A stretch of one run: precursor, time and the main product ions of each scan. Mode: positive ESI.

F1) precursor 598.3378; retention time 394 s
'208.0600' '100', '162.0550' '37', '355.2626' '20', '190.0496' '17', '209.0605' '13',
'596.2211' '11', '598.3376' '9', '596.7250' '7', '580.3256' '7', '356.2681' '5',
'163.0601' '5', '243.0699' '4', '575.3220' '4', '200.0495' '4', '557.3124' '4',
'553.2054' '3', '286.0847' '3', '87.0470' '3', '562.3062' '2', '563.3121' '2',
'185.1317' '2'

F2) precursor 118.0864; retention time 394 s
'118.0851' '100', '113.6024' '12'

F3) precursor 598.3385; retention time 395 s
'208.0601' '100', '355.2653' '50', '162.0559' '31', '356.2662' '20', '575.3266' '20',
'190.0480' '19', '562.3207' '15', '209.1364' '15', '209.0639' '11', '243.0687' '11',
'147.1154' '8', '335.2620' '8', '598.3369' '8', '135.1156' '8', '596.2573' '7',
'493.2737' '7', '596.7700' '7', '580.3458' '7', '511.3096' '7', '549.2086' '7',
'274.0770' '7', '485.3032' '7', '191.0573' '6', '464.2086' '6', '187.1595' '6',
'289.2525' '6', '401.1148' '6', '336.2701' '6', '479.7812' '6', '551.2391' '6',
'190.0090' '6', '191.1771' '6', '318.1265' '6', '529.3301' '6', '596.2175' '6',
'596.2913' '6'

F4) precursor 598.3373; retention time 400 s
'208.0587' '100', '355.2665' '35', '162.0570' '24', '596.2585' '17', '573.2800' '16',
'318.2946' '14', '319.1375' '14', '144.0436' '13', '135.1193' '13', '464.1809' '13',
'437.2575' '12', '247.1668' '12', '580.3273' '11', '455.3211' '11', '190.0417' '10',
'278.1175' '9', '468.2469' '9', '595.2222' '9', '225.1665' '9', '439.1838' '9',
'241.1857' '9', '483.2654' '9', '554.3088' '9', '197.0992' '8', '218.1932' '8',
'227.1817' '8', '558.2573' '8', '584.3317' '8', '596.5731' '8', '293.0429' '8',
'303.1845' '8', '423.1938' '8', '254.2368' '8', '397.0697' '8', '99.0497' '8',
'486.2141' '8'

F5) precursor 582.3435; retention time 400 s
'192.0651' '100', '146.0600' '31', '174.0566' '15', '162.0582' '11', '582.3412' '10',
'580.3533' '10', '446.2372' '10', '567.7611' '9', '421.1756' '8', '193.0647' '7',
'175.0590' '7', '208.0553' '7', '133.1037' '7', '192.7965' '7', '339.2511' '6',
'568.2369' '6', '455.7202' '5', '493.5695' '5', '191.1463' '5', '448.8390' '5',
'553.2071' '5', '174.0892' '5', '147.0634' '5', '184.0816' '5', '193.0267' '5',
'541.7662' '5', '249.0334' '5', '144.1057' '4', '308.1329' '4', '461.3346' '4',
'468.2758' '4', '526.3447' '4', '561.4243' '4', '439.1888' '4', '192.8883' '4',
'207.0279' '4'

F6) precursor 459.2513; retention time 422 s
'419.2168' '100', '285.2419' '55', '459.2509' '48', '299.2595' '40', '457.2874' '39',
'457.3674' '37', '437.7251' '23', '300.2614' '18', '439.3170' '17', '201.1623' '16',
'428.7275' '16', '439.3503' '15', '133.0980' '15', '435.1776' '14', '440.3621' '13',
'401.2063' '13', '219.1752' '12', '195.0020' '11', '308.9416' '11', '155.0089' '10',
'286.2473' '10', '411.0059' '10', '136.9308' '9', '441.3332' '9', '421.3412' '9',
'423.3204' '8', '189.1689' '8', '231.2089' '8', '149.1333' '8', '393.3563' '8',
'441.2415' '8', '436.1844' '8', '228.9724' '7', '416.1659' '7', '415.7912' '7',
'229.1672' '7'

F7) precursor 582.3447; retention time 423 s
'192.0645' '100', '146.0593' '35', '355.2601' '27', '174.0525' '12', '356.2675' '9',
'147.1170' '5', '337.2814' '5', '145.0989' '5', '193.0672' '4', '579.3734' '3',
'147.0633' '3', '239.1856' '3', '128.0479' '3', '561.3174' '3', '358.2871' '3',
'374.2752' '3', '522.2043' '3', '84.0820' '3', '227.9333' '3', '391.3146' '2',
'309.1647' '2', '546.2986' '2', '547.3286' '2', '133.1025' '2', '181.0719' '2',
'431.3557' '2', '254.2034' '2', '163.1474' '2', '564.3309' '2', '131.0770' '2',
'178.9507' '2', '538.9711' '2', '107.0528' '2', '191.1036' '2', '439.3531' '2'

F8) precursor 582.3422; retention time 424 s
'192.0644' '100', '146.0595' '36', '355.2613' '24', '174.0541' '16', '356.2662' '10',
'193.0690' '7', '147.0630' '5', '564.3276' '5', '561.3123' '4', '245.1520' '3',
'546.3192' '3', '145.1038' '3', '213.1600' '3', '582.3380' '3', '246.1534' '3',
'374.2762' '3', '227.1777' '2', '148.1269' '2', '128.0493' '2', '206.1316' '2',
'579.4304' '2'

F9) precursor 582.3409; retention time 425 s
'192.0650' '100', '355.2632' '89', '146.0592' '74', '193.0670' '35', '356.2670' '27',
'147.0662' '23', '564.3403' '15', '435.1835' '13', '156.0843' '13', '451.7795' '13',
'174.0533' '12', '242.0417' '12', '580.3380' '11', '247.0444' '10', '418.1830' '10',
'546.3294' '10', '197.0562' '10', '579.3464' '10', '258.0935' '9', '100.0536' '9',
'147.1140' '9', '357.2691' '9', '237.1242' '9', '267.1348' '9', '180.0617' '8',
'239.1737' '8', '561.2915' '8', '537.2415' '8', '151.1529' '8', '459.2582' '8',
'489.9424' '8', '560.8328' '8', '84.0753' '8', '184.0689' '8', '254.9539' '8',
'256.9407' '8'

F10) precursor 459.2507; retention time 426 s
'419.2169' '100', '459.2510' '78', '299.2578' '46', '428.7260' '30', '435.1812' '27',
'437.7301' '24', '136.9307' '23', '228.9786' '22', '401.2072' '19', '192.9560' '17',
'453.1930' '17', '420.2147' '15', '308.9428' '15', '456.3522' '14', '441.3350' '13',
'429.2274' '10', '300.2607' '9', '154.9414' '9', '195.0032' '8', '177.1635' '8',
'364.9682' '8', '439.3418' '8', '457.3668' '7', '438.2323' '7', '120.9673' '7',
'339.2477' '7', '210.9650' '6', '270.9293' '6', '252.9168' '5', '436.1857' '5',
'438.3472' '5', '397.1689' '4', '423.3219' '4', '418.1657' '4', '379.1606' '4',
'290.9312' '4'

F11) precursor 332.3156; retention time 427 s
'332.3193' '100', '330.3035' '25', '296.2915' '12', '299.1771' '10', '252.2681' '10',
'284.2990' '10', '238.2553' '7', '277.7237' '7', '291.7121' '7', '200.1146' '6',
'241.2599' '6', '111.1148' '6', '179.9764' '6', '210.9749' '6', '239.1355' '6',
'139.9818' '5', '240.9882' '5', '281.2480' '5', '177.1607' '5', '203.0278' '5',
'315.2978' '5', '258.0646' '5', '119.9580' '4', '76.0482' '4', '304.1278' '4',
'316.2435' '4', '81.0689' '4', '266.9221' '4', '252.1744' '3', '297.2892' '2'

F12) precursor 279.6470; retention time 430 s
'240.0972' '100', '184.0723' '91', '124.9998' '56', '240.0298' '34', '187.9240' '30',
'210.9702' '28', '224.1011' '28', '258.1321' '28', '154.9390' '23', '172.9546' '23',
'198.9604' '22', '132.0121' '21', '118.9169' '20', '213.1495' '20', '83.0876' '20',
'224.1624' '20', '203.0916' '19', '267.1313' '19', '112.9900' '19', '197.1983' '19',
'243.1120' '19', '257.1393' '19', '109.1003' '18'

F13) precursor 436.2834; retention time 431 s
'436.2852' '100', '264.2673' '42', '299.2585' '37', '282.2760' '16', '265.2788' '9',
'417.2248' '6', '421.3519' '4', '420.3144' '4', '155.0135' '4', '203.1776' '4',
'189.1598' '4', '137.1311' '4', '191.1791' '3', '142.0235' '3', '362.2362' '3',
'201.1603' '3', '268.2626' '3', '184.0809' '3', '418.2751' '3', '419.2668' '3',
'205.1970' '3', '422.2555' '3', '95.0301' '3', '379.2258' '3', '170.9774' '3',
'283.2830' '3', '140.0380' '2', '135.1192' '2', '156.0125' '2', '187.1460' '2',
'245.2291' '2', '127.1127' '2', '402.3207' '2', '247.1630' '2', '374.2757' '2',
'434.3519' '2'

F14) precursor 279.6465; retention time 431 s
'184.0738' '100', '240.1006' '89', '277.0912' '68', '95.0847' '52', '193.0534' '48',
'259.0811' '48', '228.9665' '47', '241.1026' '46', '136.9255' '43', '172.9524' '41',
'249.1130' '38', '267.1399' '37', '117.0714' '36', '259.1183' '36', '272.1901' '34',
'131.0857' '33', '241.0858' '33', '258.1263' '32', '86.0941' '31', '139.0083' '31',
'156.0481' '31', '195.1369' '31', '210.8028' '31', '83.0845' '30'

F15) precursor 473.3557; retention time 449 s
'299.2588' '100', '300.2636' '36', '437.3222' '23', '203.1273' '12', '155.0062' '9',
'455.3462' '8', '173.0187' '7', '419.3193' '7', '191.1782' '7', '456.3431' '6',
'435.2509' '6', '175.1448' '6', '233.1530' '5', '147.1206' '5', '471.1888' '5',
'313.2731' '5', '161.1309' '4', '109.1011' '4', '470.8050' '4', '436.2514' '4',
'439.3318' '4', '136.1076' '3', '217.1923' '3', '302.2636' '3', '111.1190' '3',
'135.1167' '3', '191.1423' '3', '471.2796' '3', '435.1620' '3', '427.3249' '3',
'235.2039' '3', '420.2928' '3', '471.2316' '3', '227.1693' '3', '372.2067' '3',
'451.1647' '3'

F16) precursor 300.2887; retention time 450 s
'300.2886' '100', '282.2771' '18', '190.9227' '15', '226.2569' '14', '270.2858' '14',
'85.1011' '13', '287.7011' '11', '252.2831' '11', '273.9776' '11', '277.9547' '11',
'287.9601' '10', '97.1043' '9', '135.1183' '9', '233.9444' '9', '104.0277' '9',
'240.0891' '9', '261.1255' '8', '291.1112' '8', '203.0563' '8', '271.2826' '8',
'193.0524' '7', '197.9994' '7', '275.9633' '7', '123.1160' '6', '233.9707' '6',
'264.2458' '6', '274.1987' '6', '177.1561' '6', '255.0668' '6', '278.1600' '6',
'184.0737' '6', '206.9381' '6', '145.1021' '5', '254.2912' '5', '255.2885' '5',
'264.2666' '5'

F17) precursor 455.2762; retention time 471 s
'155.0103' '100', '455.2758' '49', '229.0465' '45', '98.9844' '16', '173.0188' '15',
'381.2443' '14', '283.2656' '9', '337.2748' '8', '313.2734' '7', '177.1664' '6',
'221.1504' '6', '111.1207' '6', '187.1508' '5', '282.2665' '4', '310.7195' '4',
'157.1037' '4', '314.2789' '4', '441.3302' '4', '453.4343' '4', '449.2277' '3',
'120.9657' '3', '185.1249' '3', '382.2348' '3', '436.2807' '3', '221.1915' '3',
'154.9626' '3', '267.0518' '3', '247.1673' '3', '137.1361' '3', '444.0742' '3',
'392.1731' '3', '448.7695' '3', '159.1153' '3', '171.1186' '3', '123.1172' '3',
'216.0641' '3'

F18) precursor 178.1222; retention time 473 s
'178.1210' '100', '119.0475' '11', '131.0132' '9', '124.0614' '7', '160.0025' '7',
'163.9698' '5', '155.9333' '4', '149.0184' '3'

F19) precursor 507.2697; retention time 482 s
'507.2702' '100', '184.0732' '97', '104.1081' '55', '313.2734' '18', '195.0017' '13',
'124.9993' '12', '365.3037' '11', '327.2897' '10', '176.9913' '8', '492.3449' '6',
'415.2170' '6', '86.0983' '4', '366.3092' '4', '489.2556' '4', '504.2654' '3',
'166.0581' '3', '258.1130' '3', '488.3108' '3', '95.0869' '3', '467.3637' '3',
'489.3231' '3', '314.2740' '2', '105.1082' '2', '186.0745' '2', '240.1030' '2',
'433.2315' '2'

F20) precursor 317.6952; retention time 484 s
'306.1886' '100', '303.6882' '43', '315.1961' '37', '315.6983' '31', '294.6796' '29',
'265.1577' '25', '173.1247' '23', '246.9310' '22', '266.1699' '21', '254.1434' '18',
'247.1541' '18', '297.1121' '18', '197.0665' '17', '276.2687' '17', '242.1426' '17',
'296.6803' '16', '295.6760' '16', '307.1897' '16', '224.1440' '15', '230.1408' '15',
'304.6865' '15', '311.2203' '15', '190.9604' '15', '285.1570' '14', '272.0870' '14',
'279.0886' '14', '297.1928' '14', '299.0096' '14', '308.2011' '14', '128.9528' '13',
'172.9558' '12', '205.0518' '12', '297.2820' '12', '301.8890' '12', '316.1919' '12',
'176.0876' '11'

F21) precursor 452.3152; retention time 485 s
'452.3102' '100', '280.2988' '48', '437.3413' '19', '189.1597' '17', '281.3050' '14',
'298.3029' '14', '121.1030' '13', '219.1720' '12', '436.3167' '10', '203.1804' '9',
'261.1843' '9', '198.0530' '9', '95.0848' '8', '337.2711' '8', '411.3007' '7',
'378.2769' '7', '269.2256' '7', '405.2827' '7', '317.2482' '6', '173.1272' '6',
'406.2423' '6', '142.0244' '5', '109.0666' '5', '196.2207' '5', '175.1497' '5',
'180.0825' '5', '243.1684' '5', '434.3018' '5', '214.1748' '5', '322.2685' '5',
'413.1678' '5', '257.1784' '5', '299.3152' '5', '147.1181' '5', '301.2179' '5',
'299.0046' '4'

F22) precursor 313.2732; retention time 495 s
'313.2711' '100', '275.1546' '15', '209.0268' '14', '266.1472' '14', '284.1600' '13',
'239.2345' '12', '273.9771' '11', '166.9845' '11', '300.1805' '11', '284.1362' '10',
'291.1994' '10', '119.0654' '9', '290.2372' '8', '99.0824' '8', '215.9359' '8',
'233.1329' '8', '311.0294' '7', '140.9668' '7', '149.0135' '7', '272.1369' '7',
'296.1615' '7', '311.3060' '7', '251.0908' '7', '299.7007' '7', '125.1322' '6',
'139.9930' '6', '252.0636' '6', '257.2399' '6', '232.1357' '6', '295.9207' '6',
'91.0384' '6', '167.0131' '6', '95.0875' '6', '161.1340' '6', '186.0144' '6',
'131.0019' '5'

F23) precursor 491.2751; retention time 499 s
'491.2740' '100', '251.0294' '18', '339.2908' '16', '176.9921' '12', '195.0043' '8',
'155.0102' '6', '399.2261' '6', '340.2931' '5', '475.2766' '5', '488.3471' '3',
'252.0354' '3', '368.1446' '2', '369.1343' '2', '489.2706' '2', '419.2578' '2',
'192.9563' '2', '86.0981' '2', '364.4058' '2', '308.9482' '2', '449.2037' '2',
'187.1252' '2', '273.2641' '1', '233.0285' '1', '489.3273' '1', '476.2876' '1',
'480.3056' '1', '488.2726' '1', '401.2709' '1', '489.3802' '1', '400.2343' '1',
'179.0612' '1', '110.0701' '1', '455.3522' '1', '259.1578' '1', '270.9300' '1',
'83.0878' '1'

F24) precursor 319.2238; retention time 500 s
'319.2238' '100', '228.9703' '13', '275.1776' '13', '169.0029' '13', '302.0053' '10',
'176.1534' '10', '194.9578' '9', '266.1643' '9', '310.9294' '9', '275.1298' '8',
'284.9954' '8', '303.0077' '8', '113.0832' '8', '172.9508' '8', '273.0656' '8',
'123.1109' '7', '209.1527' '7', '248.9804' '7', '285.9093' '7', '145.1028' '7',
'161.1311' '7', '279.1620' '7', '275.6976' '7', '184.1233' '6', '207.9054' '6',
'289.9444' '6', '266.1200' '6', '286.6917' '6', '227.1130' '6'

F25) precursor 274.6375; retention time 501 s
'154.9451' '100', '254.1176' '92', '210.9678' '78', '263.1330' '72', '272.1391' '64',
'255.1300' '62', '262.1551' '57', '273.1328' '46', '246.9859' '41', '190.1000' '37',
'273.0086' '36', '235.1043' '33', '166.9974' '32', '246.9392' '32', '173.9268' '31',
'180.0518' '31', '248.9506' '31', '129.1223' '29', '207.0334' '29', '186.1458' '28',
'124.0476' '27', '209.9246' '27', '264.9956' '27', '84.0912' '24', '212.1130' '24',
'228.9781' '24', '259.1936' '23', '264.1340' '23', '266.1744' '23', '208.9013' '22',
'181.1173' '21', '239.9624' '21', '161.1336' '20', '239.2338' '20'

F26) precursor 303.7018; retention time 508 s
'292.1926' '100', '292.6910' '48', '281.1835' '12', '233.1550' '12', '293.1997' '11',
'154.9412' '10', '228.9782' '8', '251.1658' '8', '301.1976' '8', '288.1565' '8',
'242.1633' '8', '172.9530' '7', '97.9942' '7', '285.2384' '7', '299.6900' '7',
'301.7009' '6', '147.1214' '6', '159.1171' '6', '260.1730' '5', '301.1740' '5',
'106.0468' '5', '161.0466' '5', '189.1719' '5', '272.1821' '5', '114.9889' '5',
'283.2937' '5', '294.9459' '5', '120.9192' '4', '123.1171' '4', '274.1905' '4',
'243.1588' '4', '216.1937' '4', '118.9227' '4', '136.9286' '4', '241.1543' '4',
'265.1172' '4'

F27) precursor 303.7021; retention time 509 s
'292.1919' '100', '292.6963' '87', '291.1744' '35', '299.6718' '28', '300.1728' '18',
'251.1720' '18', '136.9283' '17', '192.9560' '17', '154.9345' '17', '282.1696' '15',
'184.0765' '14', '289.6908' '14', '210.9682' '14', '88.0419' '14', '97.9947' '13',
'272.1860' '12', '242.1590' '11', '119.0898' '11', '228.9804' '11', '260.1712' '10',
'291.6789' '9', '131.0880' '9', '292.1355' '9', '293.1713' '9', '301.6732' '9',
'302.1819' '9', '245.1708' '8', '294.1961' '8', '247.2247' '8', '251.1271' '8',
'207.1748' '8', '147.1159' '8', '275.1856' '8'

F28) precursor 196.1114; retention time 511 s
'149.0105' '100', '196.1102' '46', '131.0018' '26', '154.9649' '21', '121.0986' '20',
'173.9855' '20', '86.9772' '19', '105.0737' '19', '152.9834' '14', '189.0265' '14',
'112.9911' '13', '167.0241' '12', '187.0491' '12', '97.9930' '12', '155.9764' '12',
'186.1089' '10', '172.9819' '10', '145.1057' '9', '155.1805' '9', '181.0307' '9',
'93.0721' '8', '111.9855' '8', '133.1039' '8', '151.1130' '8', '94.0722' '7',
'99.0512' '7', '155.0781' '7', '161.1366' '7', '100.9942' '7', '168.0823' '6',
'91.0569' '5'

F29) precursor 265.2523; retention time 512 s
'265.2548' '100', '247.2469' '33', '81.0744' '12', '155.1362' '11', '151.1147' '10',
'222.1237' '10', '97.1001' '9', '105.0430' '9', '234.1047' '9', '238.9104' '9',
'95.0866' '8', '116.9872' '8', '137.1334' '8', '149.1341' '8', '244.9295' '8',
'259.1191' '8', '127.1105' '8', '249.1483' '8', '205.1974' '7', '207.8888' '7',
'243.9222' '7', '209.1675' '7', '109.0988' '6', '205.0211' '6', '225.9071' '6',
'253.1355' '5', '89.9117' '4', '181.1972' '4', '245.0576' '4'

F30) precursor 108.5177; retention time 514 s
'87.0048' '100', '96.0058' '47', '88.0077' '44', '97.0283' '30'

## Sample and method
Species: Mus musculus
MS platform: maXis
Time: 6 months
Treatment: normal chow diet
Material: feces
Extract: ethanol-water (9:1)
Genotype: wild type
Antibiotics: none
Method: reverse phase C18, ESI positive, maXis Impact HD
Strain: C57Bl/6
Data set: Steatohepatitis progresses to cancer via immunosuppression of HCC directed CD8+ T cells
